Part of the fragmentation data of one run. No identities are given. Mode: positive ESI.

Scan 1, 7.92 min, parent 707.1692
707.168 [100]
373.099 [17]
429.093 [15]
223.066 [9]
446.125 [9]
288.001 [9]
356.072 [9]
445.124 [8]
357.071 [8]
371.098 [8]
372.101 [7]
430.084 [7]
283.051 [6]
301.058 [6]
374.103 [6]
299.064 [6]
355.070 [6]
287.006 [6]
299.086 [6]
168.060 [5]
167.057 [5]
286.005 [5]

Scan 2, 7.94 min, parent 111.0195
97.009 [100]
106.015 [63]
88.004 [43]
98.006 [16]
107.012 [13]
89.003 [11]
78.998 [8]
109.015 [7]
100.010 [6]
104.957 [3]

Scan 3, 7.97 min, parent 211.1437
211.145 [100]
86.094 [13]
192.104 [8]
183.152 [6]
190.111 [5]
86.073 [5]
179.068 [4]
115.051 [4]
92.061 [4]
154.064 [4]
91.052 [3]
114.090 [3]
84.083 [3]
184.081 [3]
98.057 [3]
195.137 [3]
193.128 [3]
129.006 [3]
195.106 [3]
165.054 [2]
110.068 [2]

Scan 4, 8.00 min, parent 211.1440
211.146 [100]
114.092 [12]
154.075 [10]
183.144 [9]
134.992 [7]
86.095 [6]
155.139 [6]
195.094 [6]
185.167 [4]
195.135 [4]
148.962 [4]
195.052 [4]

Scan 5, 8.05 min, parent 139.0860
139.084 [100]
121.076 [22]
109.075 [15]
120.070 [6]
116.974 [5]

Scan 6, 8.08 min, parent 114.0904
114.090 [100]
100.001 [15]
99.006 [10]
102.937 [6]
111.885 [5]

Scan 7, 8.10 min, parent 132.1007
86.096 [100]
132.100 [47]
87.100 [18]
109.022 [17]
97.006 [16]
89.093 [14]
115.960 [11]
118.963 [11]
117.958 [9]

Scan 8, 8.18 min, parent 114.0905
114.090 [100]
99.001 [11]
83.059 [6]

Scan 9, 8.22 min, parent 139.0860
139.087 [100]
121.075 [12]
122.074 [11]
98.071 [10]
109.075 [8]

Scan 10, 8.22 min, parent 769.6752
769.674 [100]
213.006 [30]
197.011 [28]
229.001 [24]
194.996 [23]
179.000 [18]
214.986 [14]
198.992 [13]
180.981 [11]
247.011 [10]
210.992 [9]
196.976 [8]
164.984 [7]
214.008 [6]
215.987 [5]
180.003 [4]
232.996 [4]
198.011 [4]
195.999 [4]
231.001 [3]
182.994 [3]
248.012 [3]

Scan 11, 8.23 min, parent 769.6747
769.675 [100]
197.011 [37]
213.007 [33]
229.002 [30]
214.986 [21]
194.995 [18]
198.990 [18]
179.001 [16]
196.975 [13]
210.990 [11]
180.980 [10]
247.014 [10]
198.011 [8]
164.985 [7]
230.002 [7]
232.996 [7]
182.996 [4]
199.991 [4]
231.006 [4]
214.006 [4]
216.997 [4]
281.103 [3]

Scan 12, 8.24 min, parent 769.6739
769.676 [100]
197.011 [45]
229.001 [40]
213.005 [36]
194.996 [32]
179.001 [21]
214.988 [21]
180.980 [17]
198.992 [16]
164.985 [15]
210.990 [15]
196.976 [12]
247.011 [11]
231.000 [7]
182.996 [7]
232.995 [6]
195.995 [6]
198.011 [6]
214.007 [6]
230.004 [5]
199.991 [4]
216.983 [4]

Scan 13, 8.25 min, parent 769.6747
769.675 [100]
229.002 [33]
213.006 [30]
197.011 [28]
198.991 [21]
194.995 [20]
214.986 [18]
179.000 [17]
210.992 [14]
180.980 [13]
196.975 [9]
247.013 [9]
198.011 [6]
164.985 [6]
230.002 [5]
182.995 [5]
232.995 [5]
216.998 [4]
195.996 [4]
180.001 [3]
181.982 [3]
214.009 [3]

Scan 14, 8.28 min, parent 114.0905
114.091 [100]
100.005 [15]
90.999 [15]
90.001 [12]
79.050 [10]
80.996 [9]
108.008 [9]
111.027 [6]

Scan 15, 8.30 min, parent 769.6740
769.674 [100]
197.011 [39]
213.007 [33]
229.000 [32]
194.995 [28]
179.001 [26]
198.991 [25]
180.979 [19]
214.987 [19]
247.013 [13]
196.975 [13]
164.986 [10]
232.994 [9]
210.990 [7]
198.012 [6]
230.002 [5]
214.010 [5]
231.012 [5]
199.989 [4]
216.991 [3]
215.985 [2]
195.995 [2]

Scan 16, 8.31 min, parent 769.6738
769.674 [100]
213.006 [29]
229.001 [27]
197.011 [26]
194.995 [19]
198.991 [13]
214.986 [13]
179.001 [13]
247.013 [9]
180.980 [9]
196.976 [9]
210.992 [7]
164.983 [6]
198.011 [5]
232.996 [5]
214.007 [5]
231.013 [4]
182.995 [4]
229.999 [4]
217.001 [4]
199.991 [2]
179.998 [2]

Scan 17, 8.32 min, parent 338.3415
338.342 [100]
111.115 [44]
97.100 [30]
304.705 [28]
244.120 [23]
303.319 [22]
109.108 [21]
321.330 [20]
98.108 [20]
191.183 [18]
249.190 [18]
125.129 [17]
268.259 [17]
160.991 [17]
178.088 [16]
287.119 [16]
107.086 [16]
108.858 [14]
154.127 [14]
142.125 [14]
85.061 [13]
147.077 [13]

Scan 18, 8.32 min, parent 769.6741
769.675 [100]
213.007 [28]
229.002 [28]
197.011 [27]
194.995 [19]
214.987 [14]
210.991 [13]
179.000 [13]
198.994 [13]
247.010 [10]
180.981 [8]
196.976 [7]
232.997 [7]
217.001 [5]
164.985 [5]
195.997 [5]
198.010 [4]
229.999 [4]
214.007 [4]
200.991 [4]
231.000 [3]
182.994 [3]

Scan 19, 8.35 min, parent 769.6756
769.674 [100]
197.011 [12]
229.001 [12]
213.006 [11]
194.996 [8]
198.991 [7]
247.011 [6]
214.985 [5]
179.001 [5]
210.990 [5]
180.980 [5]
196.974 [4]
231.014 [3]
230.001 [3]
281.107 [3]
214.008 [3]
449.295 [2]
435.278 [2]
195.998 [2]
267.090 [2]
164.985 [2]
182.995 [2]

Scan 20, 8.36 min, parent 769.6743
769.674 [100]
197.011 [31]
229.002 [30]
213.006 [28]
194.996 [25]
179.001 [21]
214.986 [21]
198.991 [19]
210.991 [11]
180.980 [11]
196.976 [10]
247.012 [10]
164.984 [8]
198.010 [8]
232.996 [5]
214.011 [5]
230.001 [5]
215.986 [5]
216.999 [4]
182.995 [3]
180.001 [3]
231.014 [3]

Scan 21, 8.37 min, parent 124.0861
124.086 [100]
83.063 [3]
106.071 [2]
96.042 [2]

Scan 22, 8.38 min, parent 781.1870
781.187 [100]
225.042 [23]
355.073 [20]
372.106 [19]
299.065 [18]
373.096 [15]
447.118 [15]
446.120 [14]
223.064 [13]
371.100 [12]
300.062 [11]
357.068 [10]
430.084 [9]
359.028 [9]
356.076 [9]
226.042 [8]
285.002 [7]
283.030 [7]
167.057 [6]
298.086 [6]
301.057 [6]
227.043 [6]

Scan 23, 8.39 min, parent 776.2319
371.102 [100]
299.061 [74]
225.044 [56]
355.069 [55]
445.119 [49]
223.063 [41]
285.010 [38]
359.029 [38]
772.672 [37]
372.103 [33]
429.091 [26]
297.082 [19]
356.069 [18]
373.102 [18]
301.061 [17]
773.687 [16]
300.061 [14]
281.052 [14]
503.105 [13]
283.035 [13]
430.091 [13]
216.981 [12]

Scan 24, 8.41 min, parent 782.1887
782.191 [100]
373.099 [41]
299.062 [39]
287.008 [34]
372.096 [28]
432.083 [27]
371.102 [26]
223.063 [26]
301.055 [24]
285.020 [22]
357.067 [22]
225.044 [17]
229.004 [16]
214.982 [14]
227.042 [14]
169.042 [14]
283.042 [12]
389.956 [12]
297.084 [12]
356.071 [11]
374.104 [11]
268.998 [11]

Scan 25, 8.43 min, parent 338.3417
338.337 [100]
321.315 [48]
298.996 [24]
184.166 [22]
121.101 [22]
208.081 [22]
162.909 [21]
169.151 [21]
322.324 [20]
110.072 [18]
304.317 [18]
294.127 [17]
184.891 [17]
177.163 [16]
244.131 [16]
336.253 [16]
128.110 [15]
304.258 [15]
305.318 [15]
171.157 [14]
252.229 [14]
156.131 [14]

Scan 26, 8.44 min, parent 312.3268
312.326 [100]
91.055 [24]
83.087 [14]
157.081 [13]
310.297 [12]
126.137 [11]
268.301 [10]
239.993 [9]
125.126 [9]
181.091 [8]
270.319 [8]
220.867 [8]
197.155 [7]
156.073 [6]
256.880 [4]

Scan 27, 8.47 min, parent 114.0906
114.090 [100]
74.934 [13]
79.050 [4]

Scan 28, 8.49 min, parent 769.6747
769.673 [100]
213.006 [37]
229.001 [36]
197.011 [33]
194.996 [26]
214.985 [24]
198.992 [22]
179.001 [22]
210.991 [13]
180.980 [12]
247.011 [12]
164.985 [11]
196.975 [11]
214.007 [7]
229.999 [7]
198.013 [6]
216.997 [6]
195.994 [6]
232.995 [4]
182.993 [4]
230.995 [4]
211.992 [4]

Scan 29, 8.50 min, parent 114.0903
114.091 [100]
99.008 [15]
79.052 [11]
101.012 [7]
111.021 [7]
96.077 [7]
91.960 [6]
74.936 [4]

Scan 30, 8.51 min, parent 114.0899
114.091 [100]
79.055 [11]
90.000 [11]
99.003 [11]
91.002 [9]
108.013 [6]

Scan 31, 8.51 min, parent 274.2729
274.274 [100]
230.136 [9]
176.071 [8]
106.080 [8]
108.054 [7]
135.082 [7]
88.075 [6]
130.048 [6]
185.076 [6]
272.256 [5]
248.128 [5]
90.968 [5]
272.126 [5]
256.262 [4]
118.082 [3]
226.075 [3]
256.239 [3]

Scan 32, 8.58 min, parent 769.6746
769.676 [100]
213.006 [37]
229.001 [34]
197.011 [32]
194.996 [30]
198.991 [19]
214.986 [17]
179.001 [15]
180.980 [14]
210.989 [12]
196.977 [12]
164.985 [9]
247.011 [9]
230.002 [8]
198.012 [7]
232.995 [7]
195.995 [7]
214.008 [5]
231.001 [5]
217.001 [5]
180.002 [5]
182.995 [4]

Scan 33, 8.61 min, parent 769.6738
769.675 [100]
197.012 [35]
213.006 [35]
229.001 [33]
194.996 [30]
214.986 [22]
179.000 [20]
198.990 [18]
180.980 [15]
210.990 [13]
196.975 [11]
247.010 [10]
164.985 [9]
198.011 [8]
214.007 [7]
217.000 [6]
231.014 [6]
230.001 [5]
232.997 [5]
195.996 [5]
182.995 [5]
215.983 [4]

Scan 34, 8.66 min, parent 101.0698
101.070 [100]
98.007 [32]
76.933 [13]
89.001 [8]
79.991 [5]

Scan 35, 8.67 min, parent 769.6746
769.675 [100]
213.006 [35]
197.011 [24]
229.001 [24]
194.996 [21]
198.990 [18]
214.986 [16]
179.000 [15]
180.980 [11]
210.991 [10]
196.975 [9]
247.011 [9]
164.984 [9]
182.994 [6]
232.997 [5]
195.997 [5]
230.002 [5]
231.015 [5]
214.007 [5]
198.013 [5]
230.998 [4]
215.985 [4]

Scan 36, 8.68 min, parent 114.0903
114.090 [100]
108.012 [12]
90.000 [10]
95.049 [9]

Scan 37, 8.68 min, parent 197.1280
197.130 [100]
98.059 [12]
124.112 [11]
154.160 [8]
97.100 [7]
149.108 [7]
154.068 [7]
122.031 [6]
170.979 [6]
129.067 [5]
174.941 [4]
169.143 [3]

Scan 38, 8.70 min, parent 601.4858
601.486 [100]
197.013 [37]
229.000 [31]
179.001 [28]
213.007 [28]
180.980 [17]
214.986 [17]
196.974 [14]
194.996 [13]
164.983 [13]
247.010 [12]
230.999 [11]
178.966 [10]
198.011 [9]
197.975 [7]
210.996 [7]
267.092 [7]
182.995 [7]
176.992 [6]
232.986 [6]
281.104 [6]
249.012 [6]

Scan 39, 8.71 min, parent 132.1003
86.094 [100]
132.101 [51]
110.016 [40]
88.005 [37]
111.017 [36]
107.011 [35]
120.021 [35]
106.015 [33]
117.956 [33]
118.965 [33]
121.023 [28]
121.965 [28]
123.964 [21]

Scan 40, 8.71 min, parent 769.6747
769.674 [100]
197.012 [31]
213.007 [31]
229.001 [29]
194.995 [21]
179.001 [17]
214.986 [17]
198.991 [16]
210.990 [11]
247.012 [11]
180.981 [11]
196.976 [9]
164.985 [7]
198.012 [6]
214.006 [6]
230.001 [5]
232.997 [5]
182.995 [5]
231.014 [4]
217.000 [4]
195.996 [4]
215.983 [3]

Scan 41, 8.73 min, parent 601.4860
601.485 [100]
213.003 [34]
197.011 [32]
194.997 [23]
229.001 [22]
247.010 [21]
214.990 [20]
198.990 [20]
179.001 [17]
180.980 [10]
214.009 [9]
164.986 [7]
231.018 [7]
210.991 [6]
212.972 [5]
197.977 [5]
215.994 [5]
137.009 [5]
153.009 [5]
200.993 [5]
232.983 [5]
211.034 [4]

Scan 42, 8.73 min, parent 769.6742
769.673 [100]
213.007 [50]
197.012 [47]
229.001 [44]
194.996 [36]
214.986 [29]
179.001 [25]
198.991 [23]
180.979 [17]
210.991 [16]
247.012 [15]
196.975 [14]
164.985 [14]
214.006 [9]
232.998 [8]
230.002 [8]
198.011 [7]
182.996 [6]
231.014 [6]
217.001 [6]
195.995 [5]
215.986 [5]

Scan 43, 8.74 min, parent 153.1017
153.105 [100]
110.060 [21]
79.998 [15]
122.078 [11]
111.056 [11]
135.105 [10]
125.087 [9]
133.974 [8]
123.085 [8]
135.068 [8]
148.958 [7]

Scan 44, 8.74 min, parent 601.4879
601.483 [100]
213.006 [27]
197.011 [24]
178.997 [18]
214.007 [17]
229.003 [16]
194.996 [15]
215.002 [13]
198.991 [11]
196.979 [10]
247.009 [9]
182.995 [9]
210.995 [8]
232.021 [7]
180.981 [6]
234.974 [6]
164.976 [6]
198.011 [6]
232.993 [6]
281.104 [6]
197.968 [5]
435.274 [5]

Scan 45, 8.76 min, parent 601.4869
601.486 [100]
213.008 [65]
229.000 [60]
197.011 [60]
194.996 [45]
210.987 [27]
180.981 [24]
196.971 [23]
214.984 [20]
178.997 [18]
247.006 [13]
281.102 [13]
164.986 [11]
231.019 [10]
198.990 [10]
180.002 [8]
267.081 [7]
299.118 [6]
302.085 [6]
577.365 [6]
599.633 [6]
198.004 [6]

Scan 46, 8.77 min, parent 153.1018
153.104 [100]
123.087 [22]
135.095 [18]
120.964 [5]

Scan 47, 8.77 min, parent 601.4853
601.482 [100]
228.999 [31]
197.014 [29]
214.985 [28]
232.998 [26]
180.979 [21]
194.994 [21]
198.992 [20]
164.986 [19]
213.005 [17]
178.999 [12]
196.981 [11]
231.004 [10]
247.014 [10]
210.992 [9]
151.026 [9]
182.998 [9]
180.003 [8]
195.995 [8]
297.107 [8]
214.004 [7]
301.093 [7]

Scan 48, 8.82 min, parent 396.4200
396.421 [100]
379.312 [10]
394.212 [5]
256.272 [5]
200.202 [5]
88.074 [4]
102.101 [4]
228.208 [4]
394.146 [4]
123.080 [3]
130.123 [3]
254.162 [3]
298.319 [3]
380.262 [3]
167.060 [3]
85.051 [3]
197.127 [2]
293.209 [2]
349.190 [2]
148.115 [2]
195.122 [2]
394.392 [2]

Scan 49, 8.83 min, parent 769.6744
769.674 [100]
213.006 [32]
229.001 [28]
197.011 [26]
194.996 [20]
214.986 [17]
198.991 [16]
179.001 [14]
180.981 [10]
210.990 [9]
196.975 [9]
247.011 [7]
232.995 [6]
164.985 [6]
214.007 [5]
198.013 [5]
182.994 [4]
195.997 [4]
230.001 [4]
216.998 [4]
230.999 [4]
231.013 [3]

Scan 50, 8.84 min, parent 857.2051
855.204 [100]
857.206 [43]
373.095 [13]
299.057 [10]
300.060 [9]
355.066 [8]
225.044 [7]
357.069 [7]
227.036 [6]
372.106 [6]
374.092 [5]
191.003 [5]
91.057 [5]
855.310 [5]
360.033 [5]
358.065 [5]
371.102 [5]
301.048 [4]
448.120 [4]
361.023 [4]
223.066 [4]
359.028 [4]

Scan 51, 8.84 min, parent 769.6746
769.674 [100]
213.006 [36]
197.012 [36]
229.001 [35]
194.996 [27]
179.001 [22]
214.987 [21]
198.991 [20]
180.982 [13]
210.990 [12]
247.012 [10]
198.011 [8]
164.984 [8]
196.976 [8]
230.000 [6]
195.997 [5]
232.996 [5]
214.007 [5]
231.015 [4]
199.991 [4]
217.001 [4]
182.994 [4]

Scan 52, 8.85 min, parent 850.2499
371.102 [100]
299.063 [61]
355.070 [54]
445.120 [50]
223.064 [32]
285.009 [31]
373.097 [30]
372.101 [30]
807.993 [28]
300.061 [27]
446.123 [24]
225.041 [20]
359.027 [19]
297.081 [18]
226.045 [17]
447.116 [16]
167.055 [16]
356.070 [15]
429.093 [15]
227.037 [13]
281.051 [11]
357.061 [11]

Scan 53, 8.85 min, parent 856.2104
856.209 [100]
225.042 [72]
373.103 [69]
299.060 [67]
300.064 [62]
301.058 [48]
372.115 [43]
285.031 [41]
223.067 [36]
358.069 [35]
207.033 [35]
356.071 [35]
227.044 [34]
430.089 [34]
371.097 [33]
429.082 [32]
355.064 [32]
448.122 [31]
167.060 [30]
91.056 [28]
297.082 [26]
298.091 [26]

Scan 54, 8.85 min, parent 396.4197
396.421 [100]
379.313 [25]
172.167 [24]
380.317 [21]
144.137 [17]
378.188 [12]
195.096 [11]
85.104 [10]
95.084 [10]
377.333 [10]
342.105 [9]
122.095 [8]
154.057 [8]
285.291 [7]
394.312 [7]
327.030 [7]
337.054 [7]
340.362 [6]
321.321 [6]
151.026 [5]

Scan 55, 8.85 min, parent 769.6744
769.674 [100]
229.001 [40]
213.007 [39]
197.011 [36]
194.996 [30]
214.986 [24]
198.992 [22]
179.000 [19]
180.979 [16]
210.990 [14]
247.012 [12]
196.976 [10]
164.984 [8]
232.996 [8]
198.012 [8]
214.007 [6]
230.001 [6]
231.012 [5]
231.001 [4]
181.979 [4]
217.001 [4]
180.000 [4]

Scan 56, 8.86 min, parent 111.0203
97.009 [100]
106.013 [63]
88.005 [24]
96.011 [12]
98.006 [11]
109.021 [10]
87.003 [8]
99.006 [5]
107.012 [4]

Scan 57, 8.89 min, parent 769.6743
769.676 [100]
213.007 [35]
197.011 [35]
229.002 [32]
194.996 [23]
198.990 [21]
214.986 [20]
179.001 [18]
180.980 [13]
196.976 [12]
247.011 [11]
210.992 [10]
198.012 [7]
214.006 [6]
232.996 [6]
164.986 [6]
231.013 [5]
195.995 [4]
230.002 [4]
182.994 [4]
217.001 [4]
199.992 [3]

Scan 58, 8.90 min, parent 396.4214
396.420 [100]
379.318 [16]
144.137 [12]
88.077 [9]
380.323 [7]
173.122 [6]
284.292 [6]
102.092 [5]
375.254 [5]
167.063 [4]
110.066 [4]
333.843 [3]
376.210 [3]
154.028 [3]
394.211 [3]
226.168 [2]
381.315 [2]
337.037 [2]

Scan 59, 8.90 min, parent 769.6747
769.674 [100]
213.006 [29]
197.011 [29]
229.002 [24]
194.995 [22]
214.986 [18]
179.001 [15]
198.991 [15]
180.981 [11]
210.990 [11]
247.012 [9]
196.976 [9]
164.985 [8]
198.014 [5]
232.996 [5]
182.998 [5]
214.007 [4]
195.994 [4]
217.000 [4]
231.010 [4]
230.003 [4]
215.988 [3]

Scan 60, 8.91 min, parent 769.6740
769.674 [100]
213.006 [40]
197.011 [40]
229.001 [34]
194.995 [31]
179.001 [22]
214.986 [21]
198.991 [21]
180.980 [16]
196.976 [13]
247.012 [13]
210.991 [11]
214.007 [9]
164.985 [9]
182.994 [8]
198.012 [7]
232.995 [6]
217.000 [6]
230.001 [5]
195.997 [4]
231.014 [4]
181.980 [4]

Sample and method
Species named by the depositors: Escherichia coli
MS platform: maXis 4G
Study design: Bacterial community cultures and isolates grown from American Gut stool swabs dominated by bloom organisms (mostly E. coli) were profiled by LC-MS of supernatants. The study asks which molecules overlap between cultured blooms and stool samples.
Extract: solid-phase extraction, methanol eluate
Material: culture supernatant
Medium: tryptic soy broth
Project: AMG Bloom Attack
